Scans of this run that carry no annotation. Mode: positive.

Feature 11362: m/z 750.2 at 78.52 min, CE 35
741.6 100
726.4 99
579.4 92
549.2 75
631.1 63
401.3 59
484.1 58
731.4 51
576.5 50
732.2 45

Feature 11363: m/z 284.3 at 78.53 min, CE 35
284.4 100
266.1 51
171.9 24
248.2 22
135.0 8
253.2 7
167.9 7
238.1 7
243.1 6
146.7 6

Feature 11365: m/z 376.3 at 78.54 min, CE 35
341.3 100
358.4 77
359.2 48
308.3 38
305.3 34
340.2 33
326.8 24
309.0 18
327.4 17
317.8 15

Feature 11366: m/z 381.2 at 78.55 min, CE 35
363.3 100
308.4 30
364.3 6
340.0 5

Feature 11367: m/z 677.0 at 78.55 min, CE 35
577.0 100
658.6 79
650.3 70
637.5 36
659.6 36
561.3 35
563.5 32
617.8 30
643.5 30
630.6 28

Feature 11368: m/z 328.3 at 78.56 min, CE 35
310.2 100
282.2 10
311.1 10
292.2 7
250.2 7

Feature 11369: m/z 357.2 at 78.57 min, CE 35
339.3 100
315.6 8
263.2 7
321.2 7
325.3 5

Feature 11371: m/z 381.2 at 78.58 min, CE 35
363.2 100
308.4 27

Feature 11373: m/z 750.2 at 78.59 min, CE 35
736.0 100
404.9 95
619.4 95
731.3 94
704.5 79
658.2 55
709.0 52
444.0 47
691.6 47
561.5 46

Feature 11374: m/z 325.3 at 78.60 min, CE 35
269.2 100
307.2 39
268.2 21
247.2 11
308.2 7
184.9 4

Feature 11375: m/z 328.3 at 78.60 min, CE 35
310.2 100
282.2 13
250.2 8
311.2 6
227.9 5
292.2 5

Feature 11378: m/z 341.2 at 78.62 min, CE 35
325.2 100

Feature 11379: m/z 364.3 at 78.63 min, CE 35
347.1 100
355.4 92
346.1 85
336.3 34
189.0 34
333.1 27
322.9 27
320.2 27
122.9 26
121.1 25

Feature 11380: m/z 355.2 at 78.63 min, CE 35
337.2 100
313.9 54
267.0 9
313.2 7
331.4 5
332.1 5

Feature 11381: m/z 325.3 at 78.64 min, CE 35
269.1 100
307.1 44
268.1 26
247.2 13
109.0 5

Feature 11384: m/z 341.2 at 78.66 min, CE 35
325.2 100

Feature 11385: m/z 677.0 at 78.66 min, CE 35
659.4 100
581.0 68
658.6 68
400.3 48
429.4 43
656.5 37
662.0 34
335.7 31
619.4 25
566.3 25

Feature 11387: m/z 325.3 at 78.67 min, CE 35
269.1 100
307.2 33
268.1 26
247.2 11

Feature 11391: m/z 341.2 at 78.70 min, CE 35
325.2 100

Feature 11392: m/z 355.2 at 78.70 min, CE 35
337.3 100
314.0 41
313.4 12
266.9 8
331.5 7
336.6 7
332.2 4

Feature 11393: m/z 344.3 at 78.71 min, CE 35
326.2 100

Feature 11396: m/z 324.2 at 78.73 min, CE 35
268.1 100

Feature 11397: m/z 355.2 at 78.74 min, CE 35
337.2 100
313.8 45
267.1 10
331.8 5
309.3 4

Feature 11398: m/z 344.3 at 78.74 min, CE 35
326.2 100

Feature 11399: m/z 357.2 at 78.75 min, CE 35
339.3 100
245.2 6
315.7 5
321.3 5

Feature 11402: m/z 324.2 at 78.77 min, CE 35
268.1 100
212.0 4

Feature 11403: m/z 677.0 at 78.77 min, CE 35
641.0 100
617.3 72
658.2 68
355.2 62
478.8 53
611.5 51
670.5 48
411.2 43
428.7 39
659.7 38

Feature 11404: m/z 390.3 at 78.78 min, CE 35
341.3 100
359.0 11
372.2 5

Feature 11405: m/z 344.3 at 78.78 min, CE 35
326.2 100
327.1 6
308.3 4

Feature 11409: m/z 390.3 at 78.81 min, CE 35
341.2 100
359.1 19

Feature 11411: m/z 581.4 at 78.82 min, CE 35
563.2 100
564.1 43
517.3 40
535.2 36
521.5 32
255.5 30
398.6 29
558.1 28
279.1 24
544.9 20

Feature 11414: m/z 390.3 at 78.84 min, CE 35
341.2 100
359.1 13
372.2 5
373.0 4

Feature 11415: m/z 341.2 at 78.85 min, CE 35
324.2 100
248.2 4

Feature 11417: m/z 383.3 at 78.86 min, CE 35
365.2 100
341.8 27
309.5 10
308.8 7
325.3 7
337.1 6
271.2 6
295.2 5
289.6 5
366.1 5

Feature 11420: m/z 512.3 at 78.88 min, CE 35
495.2 100
494.1 89
477.0 62
337.2 46
466.7 44
323.4 44
371.1 33
279.0 32
476.1 28
313.2 27

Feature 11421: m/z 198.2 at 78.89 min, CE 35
82.9 100
96.9 94
68.9 64
107.0 60
110.9 53
95.0 50
80.9 46
93.0 46
120.9 45
114.0 33

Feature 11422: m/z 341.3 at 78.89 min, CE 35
324.3 100

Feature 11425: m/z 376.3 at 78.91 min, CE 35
341.2 100
359.2 73
358.4 27
305.2 21
285.1 19
308.3 17
335.1 14
302.1 11
330.4 10
323.7 10

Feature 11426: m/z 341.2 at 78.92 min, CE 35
324.2 100
306.3 5

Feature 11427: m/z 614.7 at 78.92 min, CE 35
307.4 100
596.3 96
597.4 49
495.4 27
439.8 22
555.1 19
225.1 16
235.1 16
576.2 14
583.3 14

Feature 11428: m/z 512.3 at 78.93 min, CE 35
495.3 100
494.4 55
464.3 54
405.5 53
350.5 45
445.4 44
181.1 38
242.3 37
343.1 37
331.7 36

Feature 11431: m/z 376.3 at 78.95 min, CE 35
359.2 100
341.2 94
358.2 52
327.2 36
308.4 18
368.8 16
305.5 12
323.4 12
354.8 9
282.2 8

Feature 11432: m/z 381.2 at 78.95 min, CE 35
363.2 100
308.4 26

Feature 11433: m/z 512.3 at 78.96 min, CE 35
495.1 100
481.6 40
434.0 39
466.2 32
480.8 32
463.2 23
494.3 23
221.0 19
493.4 16
328.5 14

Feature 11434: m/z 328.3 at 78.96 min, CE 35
310.2 100
250.2 11
282.2 10
311.0 6
228.2 5
292.2 5
214.1 4
249.1 4
213.1 4

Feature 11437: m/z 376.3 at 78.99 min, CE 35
341.2 100
358.0 66
359.2 53
327.2 46
305.3 40
295.1 20
340.5 18
308.2 16
345.0 16
238.2 16

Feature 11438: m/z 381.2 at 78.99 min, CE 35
363.3 100
308.3 32

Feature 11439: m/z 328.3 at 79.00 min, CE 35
310.2 100
282.3 13
250.1 7
292.4 4
311.3 4

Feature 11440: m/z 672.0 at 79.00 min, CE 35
652.9 100
653.7 91
631.4 76
564.0 57
397.4 45
622.2 45
595.9 44
367.5 42
637.7 41
455.1 34

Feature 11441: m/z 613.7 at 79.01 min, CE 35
595.8 100
306.3 85
305.4 34
396.9 29
319.1 24
307.5 20
566.6 20
529.6 18
613.5 17
309.1 16

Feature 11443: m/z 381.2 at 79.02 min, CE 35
363.2 100
308.3 34
364.2 4

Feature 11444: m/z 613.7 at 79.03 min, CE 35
307.5 100
597.2 97
596.2 67
591.6 38
568.7 28
544.9 27
455.1 26
521.0 25
569.4 25
484.5 24

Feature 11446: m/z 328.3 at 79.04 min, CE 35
310.2 100
282.2 7
250.3 7
311.0 7
228.1 5
214.1 5

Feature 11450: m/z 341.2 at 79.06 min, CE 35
325.2 100

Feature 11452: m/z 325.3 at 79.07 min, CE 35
269.2 100
307.1 37
268.1 26
247.3 12
109.0 5
289.2 4

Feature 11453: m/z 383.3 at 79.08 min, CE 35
365.2 100
341.9 21
309.3 9
337.1 8
325.2 6
323.2 5
366.1 4

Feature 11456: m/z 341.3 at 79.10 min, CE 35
325.2 100
307.3 4

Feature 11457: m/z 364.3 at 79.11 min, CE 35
355.2 100
346.2 83
347.1 47
323.1 33
332.9 24
263.2 20
199.1 19
318.2 18
304.6 17
301.4 17

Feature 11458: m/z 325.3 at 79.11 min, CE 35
269.2 100
307.1 37
268.3 31
247.2 15
213.0 5
109.0 5
185.0 4
289.3 4
308.3 4

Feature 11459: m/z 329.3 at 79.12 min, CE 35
311.2 100
253.0 25
250.7 11
297.1 8
174.9 7
283.3 7
215.1 6
255.1 6
273.0 5
186.9 5

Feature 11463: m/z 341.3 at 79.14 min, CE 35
325.2 100

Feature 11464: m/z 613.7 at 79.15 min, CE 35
595.3 100
415.1 92
596.2 65
567.6 60
349.3 58
582.3 55
305.8 45
499.4 44
577.1 41
604.4 36

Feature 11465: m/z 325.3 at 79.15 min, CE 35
269.1 100
307.2 47
268.2 32
247.3 12
213.1 5

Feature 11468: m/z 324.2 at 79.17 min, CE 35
268.1 100

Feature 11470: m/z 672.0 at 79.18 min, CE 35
626.3 100
653.1 80
473.2 79
654.0 76
621.3 60
546.8 56
525.3 44
394.2 42
309.4 38
597.2 36

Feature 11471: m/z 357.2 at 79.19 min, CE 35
339.2 100
315.7 7
263.3 4
245.1 4

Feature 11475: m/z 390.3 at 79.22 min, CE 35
341.2 100
359.0 11
372.9 5

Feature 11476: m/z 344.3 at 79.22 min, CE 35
326.2 100
327.2 4

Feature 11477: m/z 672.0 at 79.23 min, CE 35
653.4 100
654.1 75
625.8 46
636.1 46
656.2 35
551.1 35
455.1 33
443.3 27
563.0 25
609.3 23

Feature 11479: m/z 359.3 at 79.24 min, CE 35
341.3 100
251.2 17
323.3 9
265.2 8

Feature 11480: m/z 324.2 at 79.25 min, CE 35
268.1 100

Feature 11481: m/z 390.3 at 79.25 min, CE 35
341.2 100
359.1 12

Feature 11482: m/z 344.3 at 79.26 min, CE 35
326.2 100
308.2 6
327.1 5

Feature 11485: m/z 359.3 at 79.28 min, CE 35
341.2 100
251.2 17
323.1 11
265.2 5
247.2 4

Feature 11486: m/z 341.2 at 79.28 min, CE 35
324.3 100

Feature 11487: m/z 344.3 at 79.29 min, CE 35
326.1 100
327.1 4

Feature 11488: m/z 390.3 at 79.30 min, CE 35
341.3 100
359.0 12

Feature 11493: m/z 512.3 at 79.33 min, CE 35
495.2 100
503.8 60
424.8 59
494.5 55
416.6 53
503.0 51
484.5 41
379.1 31
341.3 31
302.7 31

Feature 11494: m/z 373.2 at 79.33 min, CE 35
355.1 100
327.1 19
279.3 18
283.3 17
281.3 15
357.2 12
364.2 9
168.9 8
273.3 6
312.7 6

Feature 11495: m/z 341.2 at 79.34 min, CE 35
324.2 100

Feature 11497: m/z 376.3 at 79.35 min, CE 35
341.2 100
358.3 75
359.1 57
305.3 31
308.4 27
335.3 24
327.2 23
340.1 17
345.1 12
313.3 10

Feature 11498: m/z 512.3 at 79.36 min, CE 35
495.2 100
337.0 45
494.4 36
205.7 34
452.3 29
271.1 18
396.1 17
181.5 17
448.9 16
383.6 15

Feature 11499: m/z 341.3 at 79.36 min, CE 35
324.2 100

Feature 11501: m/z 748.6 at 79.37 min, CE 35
730.4 100
227.3 79
702.0 77
733.3 62
716.3 61
707.5 50
713.2 43
353.3 40
462.2 37
619.3 35

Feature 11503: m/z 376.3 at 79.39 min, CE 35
341.3 100
358.8 57
358.1 39
359.4 36
305.2 30
327.0 23
308.4 14
349.3 13
352.7 8
252.2 7

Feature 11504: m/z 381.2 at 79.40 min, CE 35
363.2 100
308.4 30
339.9 5

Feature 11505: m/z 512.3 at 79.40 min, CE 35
494.1 100
495.1 79
452.2 19
371.2 15
349.0 14
415.8 13
497.7 13
476.5 12
472.2 12
279.0 11

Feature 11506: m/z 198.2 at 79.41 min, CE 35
96.9 100
83.0 82
106.9 69
68.9 59
81.0 58
94.9 52
92.9 51
121.0 51
113.9 36
99.9 35

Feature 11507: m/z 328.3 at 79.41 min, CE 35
310.2 100
282.2 9
311.2 8
250.3 6
214.2 6
227.9 5

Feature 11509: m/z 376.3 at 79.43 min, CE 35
341.2 100
358.1 87
359.1 82
327.3 68
305.5 32
366.6 25
316.2 18
207.1 16
308.6 15
205.3 12

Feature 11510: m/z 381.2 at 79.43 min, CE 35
363.2 100
308.3 37
364.2 5
323.1 4

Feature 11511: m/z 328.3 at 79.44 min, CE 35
310.2 100
282.1 9
250.2 7
311.0 7
214.1 5
293.1 5
292.2 4

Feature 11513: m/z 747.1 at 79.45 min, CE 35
729.4 100
728.4 82
684.7 57
665.0 38
588.2 35
710.7 34
661.2 24
689.0 23
596.7 23
485.4 21

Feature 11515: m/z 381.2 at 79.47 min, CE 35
363.3 100
308.3 29
340.1 5

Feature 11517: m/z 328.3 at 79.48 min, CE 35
310.2 100
282.2 12
250.3 7
311.1 6
214.0 6
228.1 4

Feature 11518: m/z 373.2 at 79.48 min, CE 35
355.1 100
327.1 24
279.3 22
363.9 21
357.1 17
354.5 17
281.1 16
120.8 13
197.1 10
132.9 10

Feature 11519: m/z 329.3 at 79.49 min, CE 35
311.2 100
253.0 23
250.8 17
283.2 13
287.8 12
214.9 7
312.1 7
229.1 7
297.0 5
115.0 5

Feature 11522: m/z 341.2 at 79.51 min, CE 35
325.2 100

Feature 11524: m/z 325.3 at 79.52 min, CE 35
269.2 100
307.1 39
268.1 26
247.2 11
157.0 4

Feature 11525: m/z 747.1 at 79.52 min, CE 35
712.3 100
728.6 95
441.0 48
729.8 39
578.4 34
588.6 34
456.2 33
701.2 32
717.1 31
659.5 30

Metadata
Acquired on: LTQ-FT (Thermo Fisher Scientific)
Run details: blank injection
Data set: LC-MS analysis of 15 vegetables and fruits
